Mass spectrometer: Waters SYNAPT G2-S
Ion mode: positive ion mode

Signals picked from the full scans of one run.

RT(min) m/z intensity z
6.28 1036.681 9.1e3 -
6.28 1112.490 8.3e3 -
6.30 1170.517 1.6e4 -
6.30 982.271 1.0e4 -
6.30 982.588 9.8e3 -
6.30 985.693 8.3e3 -
6.30 1181.838 7.8e3 -
6.34 1169.831 1.8e4 -
6.34 1169.385 9.8e3 -
6.35 985.747 2.2e4 -
6.37 1050.690 2.0e4 -
6.37 1039.454 1.6e4 1
6.37 1039.741 1.3e4 -
6.37 1040.613 1.2e4 -
6.37 1039.563 1.1e4 -
6.44 1170.451 2.6e4 -
6.44 1166.197 9.9e3 -
6.44 1181.581 9.0e3 -
6.44 1169.017 8.9e3 -
6.44 1169.814 8.4e3 1
6.52 1039.460 1.7e4 -
6.52 1100.768 1.3e4 -
6.52 1040.182 1.1e4 -
6.52 1101.476 9.2e3 -
6.52 1097.488 8.6e3 -
6.52 1039.506 8.6e3 1
6.54 995.490 1.4e4 -
6.55 1112.373 7.8e3 -
6.57 1182.022 2.5e4 -
6.57 1036.619 1.5e4 2
6.57 1036.567 9.6e3 3
6.62 1040.392 1.4e4 -
6.62 1039.459 1.3e4 -
6.66 1036.564 2.0e4 -
6.66 1036.789 1.1e4 -
6.66 1040.002 1.0e4 -
6.66 1040.285 8.4e3 -
6.69 985.531 8.5e3 -
6.72 1112.543 1.5e4 -
6.72 1097.556 1.2e4 -
6.72 1097.483 1.2e4 -
6.72 1101.426 8.0e3 -
6.80 1101.908 1.3e4 -
6.80 1101.134 1.3e4 -
6.82 1170.640 1.6e4 -
6.82 1170.376 1.0e4 -
6.82 1169.198 9.0e3 -
6.82 1170.003 8.9e3 -
6.86 1101.360 1.4e4 -
6.86 1097.726 1.3e4 -
6.86 1101.424 1.0e4 -
6.86 1100.535 7.7e3 -
6.98 240.232 1.0e4 -
7.24 230.248 1.8e4 1
7.31 346.168 3.3e4 1
7.63 354.284 1.6e4 1
7.71 304.300 2.1e4 1
7.73 258.279 1.1e4 -
7.91 478.292 9.0e3 -
7.95 520.339 9.1e4 1
8.00 332.331 8.0e4 1
8.11 332.331 3.5e5 1
8.11 365.136 1.1e4 1
8.13 402.357 2.0e4 1
8.16 399.250 1.9e4 -
8.16 437.206 8.1e3 -
8.18 496.339 1.5e5 1
8.18 335.125 1.5e4 -
8.18 489.209 1.2e4 1
8.18 351.099 1.1e4 -
8.18 505.183 9.5e3 1
8.20 284.331 3.3e4 1
8.20 600.431 1.1e4 1
8.20 644.457 1.0e4 1
8.22 556.405 8.5e3 1
8.28 326.378 2.4e4 1
8.30 522.355 1.9e4 1
8.34 482.360 4.3e4 -
8.36 360.363 2.7e4 1
8.48 360.363 1.1e5 1
8.52 430.389 1.6e4 1
8.75 524.371 1.7e4 -
8.75 512.415 1.1e4 1
8.75 556.442 9.1e3 1
8.77 468.389 1.1e4 1
8.77 407.337 9.2e3 1
8.79 363.310 8.9e3 1
8.84 269.100 1.2e4 1
9.06 377.326 9.6e3 1
9.11 792.590 9.3e3 1
9.31 682.511 8.9e3 1
9.31 726.537 7.8e3 1
9.32 391.342 9.2e3 1
9.83 550.629 5.3e4 1
9.98 413.266 2.8e4 1
9.98 429.240 2.1e4 1
9.98 393.297 1.8e4 -
10.38 593.441 8.5e3 2
10.43 549.415 8.0e3 2
10.51 441.297 1.0e4 1
